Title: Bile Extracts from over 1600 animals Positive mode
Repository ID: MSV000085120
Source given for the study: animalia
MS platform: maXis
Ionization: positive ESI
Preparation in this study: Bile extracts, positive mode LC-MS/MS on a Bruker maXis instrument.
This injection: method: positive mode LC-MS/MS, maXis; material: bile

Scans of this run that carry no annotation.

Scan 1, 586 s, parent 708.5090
{"peaks": [[149.098, 5], [149.134, 5], [184.071, 5], [200.955, 5], [226.953, 10], [243.935, 5], [271.205, 5], [340.119, 5], [439.201, 19], [440.181, 8], [440.235, 5], [495.097, 6], [495.179, 6], [495.260, 100], [496.205, 11], [496.257, 36], [497.282, 9], [551.067, 5], [551.331, 88], [552.251, 8], [552.327, 50], [553.342, 4], [607.295, 13], [607.395, 75], [608.304, 9], [608.395, 33], [608.683, 4], [609.392, 9], [639.531, 5], [663.318, 5], [663.377, 8], [663.439, 35], [664.454, 28], [696.282, 4], [705.585, 5], [708.519, 4]]}

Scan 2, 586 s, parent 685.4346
{"peaks": [[685.435, 100]]}

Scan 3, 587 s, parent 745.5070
{"peaks": [[164.007, 5], [200.955, 7], [209.086, 7], [226.955, 6], [270.985, 5], [334.977, 4], [414.957, 5], [439.192, 6], [495.230, 5], [495.273, 6], [551.325, 9], [607.388, 6], [663.416, 5], [663.466, 4], [675.555, 4], [685.288, 11], [685.438, 100], [686.246, 4], [686.328, 9], [686.445, 34], [687.432, 16], [742.563, 5], [743.571, 6]]}

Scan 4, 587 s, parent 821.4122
{"peaks": [[685.247, 3], [685.438, 100], [686.258, 2], [686.438, 44], [687.440, 12], [726.469, 3]]}

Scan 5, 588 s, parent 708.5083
{"peaks": [[134.996, 6], [184.081, 5], [200.949, 24], [209.137, 6], [226.946, 6], [325.209, 6], [363.181, 6], [439.197, 23], [439.225, 22], [440.188, 9], [495.104, 6], [495.268, 100], [496.236, 17], [496.274, 35], [497.276, 13], [551.204, 8], [551.326, 95], [552.332, 54], [553.336, 11], [575.439, 6], [607.166, 6], [607.244, 5], [607.398, 93], [608.337, 14], [608.387, 45], [609.382, 15], [639.494, 7], [663.306, 7], [663.388, 17], [663.453, 66], [664.379, 6], [664.452, 31], [665.451, 10], [705.545, 8], [706.539, 6], [708.506, 7]]}

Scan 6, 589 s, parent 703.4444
{"peaks": [[158.961, 25], [169.043, 6], [226.954, 100], [296.996, 5], [362.917, 12], [373.193, 5], [551.335, 12], [564.992, 5], [566.446, 5], [635.516, 6], [644.420, 6], [644.461, 5], [663.462, 9], [685.415, 5], [700.584, 9], [701.408, 10], [701.471, 6], [701.567, 16], [703.449, 6]]}

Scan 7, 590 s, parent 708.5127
{"peaks": [[107.971, 6], [158.963, 10], [200.911, 8], [200.954, 21], [226.955, 9], [297.293, 5], [299.127, 7], [342.096, 5], [352.896, 6], [439.212, 16], [440.206, 12], [441.207, 5], [495.258, 66], [496.221, 9], [496.276, 28], [513.577, 5], [549.387, 6], [551.333, 100], [552.273, 9], [552.333, 41], [553.296, 8], [607.246, 5], [607.388, 60], [608.398, 24], [640.499, 6], [642.480, 5], [663.438, 19], [663.473, 30], [664.472, 21], [665.471, 7], [667.461, 6]]}

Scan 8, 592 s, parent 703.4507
{"peaks": [[158.967, 18], [161.131, 7], [195.123, 5], [216.092, 5], [216.923, 5], [226.892, 6], [226.952, 100], [227.950, 5], [294.899, 4], [294.943, 5], [362.940, 10], [398.341, 4], [565.434, 5], [568.480, 4], [570.489, 5], [579.400, 4], [637.165, 5], [640.521, 4], [644.424, 6], [663.471, 6], [700.606, 9], [701.415, 5], [701.543, 12], [701.585, 14]]}

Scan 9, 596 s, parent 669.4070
{"peaks": [[121.098, 2], [135.115, 3], [147.116, 2], [161.132, 5], [165.160, 2], [233.076, 100], [234.080, 6], [255.057, 3], [369.347, 8], [601.419, 66], [602.419, 22], [603.421, 6], [667.522, 3], [667.559, 3]]}

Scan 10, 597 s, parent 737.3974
{"peaks": [[147.112, 3], [161.133, 6], [175.148, 3], [176.149, 3], [201.167, 3], [215.180, 2], [233.077, 100], [234.079, 12], [243.205, 2], [255.058, 3], [369.317, 3], [369.352, 6], [370.355, 2], [601.419, 84], [602.353, 8], [602.424, 31], [603.427, 7], [669.399, 2]]}

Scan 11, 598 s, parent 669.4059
{"peaks": [[109.102, 3], [135.113, 2], [147.118, 4], [149.131, 3], [161.130, 5], [175.149, 2], [233.076, 100], [234.079, 12], [255.055, 3], [369.349, 9], [370.350, 2], [601.418, 60], [602.423, 25], [603.420, 5], [667.552, 7]]}

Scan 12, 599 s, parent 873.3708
{"peaks": [[116.065, 2], [146.978, 5], [161.139, 3], [212.154, 2], [226.946, 15], [232.999, 3], [233.073, 40], [234.076, 3], [255.052, 7], [297.059, 2], [369.355, 7], [370.352, 2], [444.261, 2], [508.361, 2], [601.243, 3], [601.422, 100], [602.427, 36], [603.344, 2], [603.409, 5], [604.944, 2], [621.437, 4], [621.488, 4], [622.497, 2], [669.373, 8], [669.417, 8], [670.415, 5], [671.397, 2], [737.399, 16], [738.406, 7], [745.462, 4], [804.493, 2], [804.537, 3], [805.553, 3], [808.454, 2], [870.688, 3], [871.735, 2]]}

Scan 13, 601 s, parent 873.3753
{"peaks": [[136.174, 4], [158.966, 6], [178.963, 5], [200.955, 5], [213.107, 6], [216.922, 5], [226.953, 28], [233.079, 47], [255.051, 11], [270.979, 5], [343.920, 4], [362.921, 6], [369.356, 10], [400.254, 4], [487.410, 4], [601.303, 5], [601.418, 100], [602.429, 42], [603.427, 11], [604.450, 4], [621.485, 11], [622.477, 4], [669.401, 18], [685.425, 4], [737.404, 19], [738.407, 5], [739.383, 4], [739.446, 4], [745.474, 11], [804.557, 5], [805.576, 5], [808.497, 4]]}

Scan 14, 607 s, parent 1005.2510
{"peaks": [[158.961, 7], [200.953, 2], [226.918, 2], [226.957, 13], [294.943, 4], [299.094, 2], [356.063, 3], [357.068, 5], [358.072, 3], [359.967, 2], [360.023, 2], [362.919, 4], [404.991, 3], [430.902, 4], [446.107, 2], [474.958, 2], [498.902, 3], [601.417, 9], [669.398, 2], [737.380, 3], [782.559, 3], [783.576, 2], [804.552, 4], [1002.812, 2], [1002.901, 2], [1003.107, 7], [1003.248, 100], [1005.241, 93]]}

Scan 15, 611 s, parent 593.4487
{"peaks": [[102.095, 7], [122.988, 6], [186.991, 5], [207.039, 6], [211.090, 14], [225.108, 100], [226.114, 13], [226.958, 5], [252.873, 6], [260.934, 6], [274.910, 6], [342.912, 8], [448.480, 5], [591.434, 6], [591.514, 11], [593.445, 29]]}

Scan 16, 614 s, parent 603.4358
{"peaks": [[109.083, 3], [111.116, 4], [121.099, 2], [123.119, 3], [133.091, 3], [135.004, 8], [135.115, 4], [158.953, 3], [161.119, 3], [215.184, 3], [228.767, 2], [233.074, 100], [234.080, 12], [600.511, 2], [601.382, 3], [601.427, 7], [601.524, 6], [603.434, 20]]}

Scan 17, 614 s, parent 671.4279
{"peaks": [[107.972, 6], [131.079, 6], [134.982, 7], [162.028, 11], [162.136, 6], [218.925, 6], [226.960, 8], [233.071, 100], [234.079, 16], [235.152, 6], [243.934, 7], [255.047, 6], [301.132, 12], [500.288, 6], [601.341, 7], [601.417, 35], [602.417, 12], [603.216, 8], [603.428, 84], [604.234, 6], [604.383, 8], [604.431, 41], [610.507, 6], [668.261, 6], [668.410, 6], [668.591, 6], [669.593, 6]]}

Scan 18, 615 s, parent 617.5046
{"peaks": [[109.100, 4], [158.971, 6], [184.885, 4], [201.162, 5], [216.927, 6], [226.947, 12], [233.055, 8], [237.136, 4], [247.090, 13], [249.106, 100], [250.109, 29], [401.895, 4], [427.910, 4], [614.489, 5], [614.527, 5], [614.566, 5], [615.440, 8], [615.537, 14], [615.604, 7]]}

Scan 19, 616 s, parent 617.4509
{"peaks": [[122.052, 3], [158.967, 6], [161.092, 4], [189.165, 4], [210.041, 4], [226.959, 6], [247.095, 4], [249.110, 100], [250.111, 10], [252.120, 4], [334.192, 3], [479.339, 4], [551.401, 5], [551.449, 8], [615.328, 4], [615.393, 5], [615.509, 13], [617.443, 28]]}

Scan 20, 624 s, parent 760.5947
{"peaks": [[135.001, 2], [158.022, 2], [158.959, 8], [184.071, 100], [185.076, 11], [216.917, 13], [218.919, 3], [226.947, 13], [251.003, 3], [259.076, 2], [294.940, 2], [352.874, 3], [352.900, 4], [421.231, 2], [422.872, 3], [441.232, 3], [506.252, 3], [691.502, 4], [692.418, 3], [757.620, 2], [758.637, 2]]}

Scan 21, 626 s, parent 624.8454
{"peaks": [[96.002, 3], [151.901, 4], [158.962, 18], [160.036, 3], [176.072, 3], [191.059, 4], [200.953, 4], [216.060, 3], [216.921, 17], [218.916, 6], [226.901, 6], [226.948, 21], [229.149, 4], [247.940, 3], [259.095, 4], [269.914, 3], [307.963, 4], [310.951, 5], [311.306, 3], [331.960, 5], [340.344, 5], [393.990, 4], [413.980, 4], [415.960, 11], [429.001, 3], [455.965, 4], [455.994, 7], [475.999, 6], [477.996, 11], [540.002, 19], [559.522, 4], [621.935, 7], [622.028, 100], [622.970, 5], [623.042, 10]]}

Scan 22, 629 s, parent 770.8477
{"peaks": [[107.966, 2], [158.965, 29], [162.053, 3], [164.013, 2], [226.950, 100], [227.957, 10], [228.958, 3], [244.975, 2], [270.973, 3], [274.107, 3], [294.937, 7], [297.990, 2], [298.022, 2], [300.899, 2], [362.921, 15], [363.936, 2], [430.837, 3], [430.893, 5], [430.909, 6], [642.448, 3], [768.601, 3]]}

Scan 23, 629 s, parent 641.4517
{"peaks": [[133.103, 4], [135.002, 5], [149.135, 6], [158.968, 7], [161.131, 5], [175.143, 9], [200.946, 11], [219.210, 5], [221.195, 4], [226.949, 4], [229.192, 6], [240.956, 4], [257.230, 4], [273.109, 100], [274.110, 25], [275.114, 5], [291.122, 3], [361.253, 4], [369.351, 9], [370.378, 4], [370.932, 3], [638.488, 4], [639.407, 6], [639.511, 4], [641.456, 16]]}

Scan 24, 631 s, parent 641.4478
{"peaks": [[105.056, 4], [107.087, 4], [109.104, 6], [134.998, 5], [135.115, 4], [147.116, 12], [149.129, 3], [161.133, 19], [162.141, 5], [175.035, 5], [175.151, 6], [193.203, 6], [200.940, 5], [208.128, 4], [218.077, 4], [226.949, 4], [229.123, 4], [273.032, 6], [273.105, 100], [274.108, 21], [275.108, 7], [301.180, 4], [369.345, 7], [577.520, 4], [601.049, 4], [639.400, 8], [641.440, 21]]}

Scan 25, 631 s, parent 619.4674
{"peaks": [[134.997, 15], [200.949, 18], [207.107, 13], [216.924, 14], [219.061, 25], [226.966, 12], [232.897, 12], [249.108, 29], [251.013, 12], [251.120, 100], [252.083, 13], [252.110, 23], [252.974, 12], [289.942, 19], [291.937, 17], [331.952, 30], [340.339, 12], [393.967, 23], [413.932, 12], [413.975, 18], [415.968, 23], [416.984, 12], [476.998, 14], [477.989, 34], [540.009, 58], [558.003, 24], [616.494, 14], [616.548, 23], [617.498, 28], [617.581, 18], [619.472, 35]]}

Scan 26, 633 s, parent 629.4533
{"peaks": [[107.082, 4], [109.073, 6], [109.096, 4], [123.121, 4], [134.999, 4], [147.119, 5], [149.137, 7], [158.953, 4], [161.127, 9], [173.133, 4], [177.163, 4], [189.165, 4], [195.103, 6], [215.178, 7], [218.917, 6], [226.901, 4], [226.922, 6], [226.951, 7], [229.181, 4], [233.081, 4], [233.222, 3], [261.053, 11], [261.107, 100], [262.110, 12], [273.250, 4], [309.899, 4], [333.011, 4], [369.351, 19], [370.334, 6], [563.398, 6], [563.439, 4], [627.526, 4], [629.456, 24]]}

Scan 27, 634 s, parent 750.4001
{"peaks": [[135.005, 7], [158.967, 4], [169.052, 3], [192.908, 4], [200.955, 6], [216.918, 3], [226.953, 12], [270.971, 7], [271.998, 3], [341.020, 3], [369.348, 4], [420.879, 3], [616.566, 7], [617.566, 8], [653.296, 5], [654.364, 4], [683.473, 3], [685.421, 3], [693.375, 3], [694.340, 3], [709.219, 10], [709.382, 100], [710.388, 50], [711.157, 8], [711.243, 3], [711.304, 11], [711.379, 73], [712.375, 20], [713.395, 3], [736.370, 3]]}

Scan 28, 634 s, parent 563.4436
{"peaks": [[110.110, 5], [135.007, 6], [147.118, 6], [158.963, 80], [195.037, 6], [195.099, 100], [196.102, 22], [223.028, 6], [226.897, 9], [226.952, 89], [294.944, 8], [309.320, 6], [310.313, 14], [560.499, 7], [561.497, 7], [563.449, 14]]}

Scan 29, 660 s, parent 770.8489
{"peaks": [[100.110, 3], [158.964, 19], [184.073, 3], [226.951, 100], [227.944, 2], [294.940, 7], [362.922, 13], [430.910, 4], [767.169, 2]]}

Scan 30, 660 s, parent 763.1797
{"peaks": [[104.109, 5], [134.987, 5], [151.043, 5], [158.957, 5], [167.056, 8], [167.982, 6], [184.072, 100], [185.074, 15], [216.920, 19], [218.927, 5], [226.951, 25], [239.091, 7], [240.101, 7], [285.003, 7], [299.036, 6], [299.070, 7], [300.070, 6], [301.050, 5], [336.923, 5], [344.949, 5], [345.973, 4], [352.902, 7], [373.077, 5], [415.986, 5], [430.891, 5], [489.027, 4], [489.072, 5], [525.028, 4], [594.517, 4], [603.555, 5], [724.389, 4], [760.574, 7], [761.630, 7], [763.180, 42]]}

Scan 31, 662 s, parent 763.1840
{"peaks": [[120.981, 5], [158.962, 5], [175.957, 5], [184.071, 100], [185.075, 12], [216.925, 15], [218.893, 5], [218.923, 7], [226.917, 9], [226.951, 21], [239.089, 7], [270.930, 7], [270.969, 10], [286.992, 6], [300.131, 5], [301.046, 5], [355.059, 5], [357.018, 6], [357.067, 5], [625.510, 6], [763.176, 23]]}

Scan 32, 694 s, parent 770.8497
{"peaks": [[146.981, 3], [158.961, 18], [162.985, 2], [164.010, 2], [226.950, 100], [294.931, 7], [362.926, 12], [430.912, 8], [432.985, 2]]}

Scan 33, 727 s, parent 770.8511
{"peaks": [[137.100, 2], [158.964, 19], [164.013, 3], [184.079, 2], [216.922, 4], [226.890, 3], [226.950, 100], [227.950, 5], [294.942, 7], [362.918, 16], [430.895, 3], [498.915, 2], [604.543, 2], [627.522, 3]]}

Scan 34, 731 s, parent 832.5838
{"peaks": [[146.981, 97], [158.971, 16], [184.072, 76], [185.072, 7], [200.953, 13], [216.922, 14], [218.893, 7], [226.953, 37], [336.933, 13], [341.280, 9], [341.305, 15], [354.884, 9], [362.923, 15], [420.889, 15], [469.277, 8], [489.228, 9], [506.261, 10], [627.533, 16], [628.546, 10], [647.500, 20], [648.428, 8], [648.521, 20], [649.415, 13], [649.517, 100], [650.522, 51], [651.541, 11], [652.555, 7], [762.497, 23], [763.519, 9], [771.455, 11], [771.512, 7], [773.508, 67], [774.518, 21], [775.510, 8], [830.565, 12], [832.593, 63]]}

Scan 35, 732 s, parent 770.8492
{"peaks": [[146.981, 3], [158.963, 19], [164.009, 5], [184.069, 5], [226.950, 100], [227.951, 3], [294.937, 7], [341.296, 4], [362.923, 19], [430.911, 10], [498.891, 2], [627.531, 7], [628.530, 2]]}

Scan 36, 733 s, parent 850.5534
{"peaks": [[146.979, 100], [147.987, 3], [158.963, 5], [164.993, 8], [200.946, 5], [226.951, 28], [362.918, 12], [394.862, 3], [467.241, 4], [472.898, 3], [575.449, 4], [575.498, 11], [576.493, 4], [577.514, 22], [578.516, 7], [597.484, 17], [598.484, 14], [599.503, 30], [600.499, 26], [601.510, 3], [721.470, 16], [722.425, 6], [722.488, 12], [723.491, 42], [724.495, 20], [725.496, 4], [780.543, 36], [781.486, 4], [781.547, 16], [782.401, 4], [782.563, 85], [783.568, 38], [784.522, 7], [784.577, 9], [788.520, 4], [850.549, 5]]}

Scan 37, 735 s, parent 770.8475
{"peaks": [[158.962, 13], [164.009, 4], [184.071, 5], [226.950, 100], [227.955, 4], [294.940, 4], [362.922, 18], [430.907, 11]]}

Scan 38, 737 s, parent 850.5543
{"peaks": [[112.082, 4], [146.981, 100], [147.983, 4], [158.962, 14], [164.990, 15], [226.952, 25], [306.892, 5], [310.945, 4], [336.928, 6], [362.925, 4], [378.910, 6], [415.229, 5], [575.504, 6], [576.485, 7], [577.519, 24], [578.524, 7], [597.499, 20], [598.487, 10], [599.494, 36], [600.496, 12], [721.474, 15], [722.395, 5], [722.470, 12], [723.493, 50], [724.444, 12], [724.505, 18], [725.501, 4], [780.412, 5], [780.562, 27], [781.557, 20], [782.566, 79], [783.366, 4], [783.514, 12], [783.566, 39], [784.495, 4], [784.564, 11]]}

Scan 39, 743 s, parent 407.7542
{"peaks": [[124.998, 21], [134.991, 10], [155.008, 9], [163.017, 52], [165.026, 13], [171.019, 12], [181.028, 14], [184.045, 18], [184.076, 45], [189.004, 17], [203.014, 14], [214.944, 10], [229.055, 12], [239.232, 10], [240.095, 22], [243.012, 11], [255.067, 15], [264.254, 10], [269.072, 9], [270.940, 9], [281.090, 12], [285.112, 11], [333.154, 45], [335.163, 100], [336.145, 24], [336.173, 27], [337.172, 20], [338.162, 9], [347.191, 27], [351.153, 17], [353.173, 46], [354.201, 10], [355.107, 10], [355.197, 96], [356.177, 22], [361.205, 11]]}

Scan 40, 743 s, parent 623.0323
{"peaks": [[125.990, 7], [204.973, 5], [247.928, 6], [269.941, 5], [289.946, 7], [290.924, 5], [291.932, 5], [311.950, 4], [329.961, 6], [331.918, 5], [331.956, 11], [333.956, 5], [349.964, 4], [351.958, 9], [352.943, 6], [353.954, 8], [354.941, 5], [393.907, 5], [393.972, 20], [411.980, 5], [413.971, 18], [414.971, 4], [415.966, 14], [416.970, 5], [455.994, 18], [457.989, 7], [475.989, 18], [476.996, 5], [477.989, 38], [478.982, 5], [494.000, 6], [540.005, 91], [541.009, 12], [558.021, 25], [559.010, 4], [623.031, 100]]}
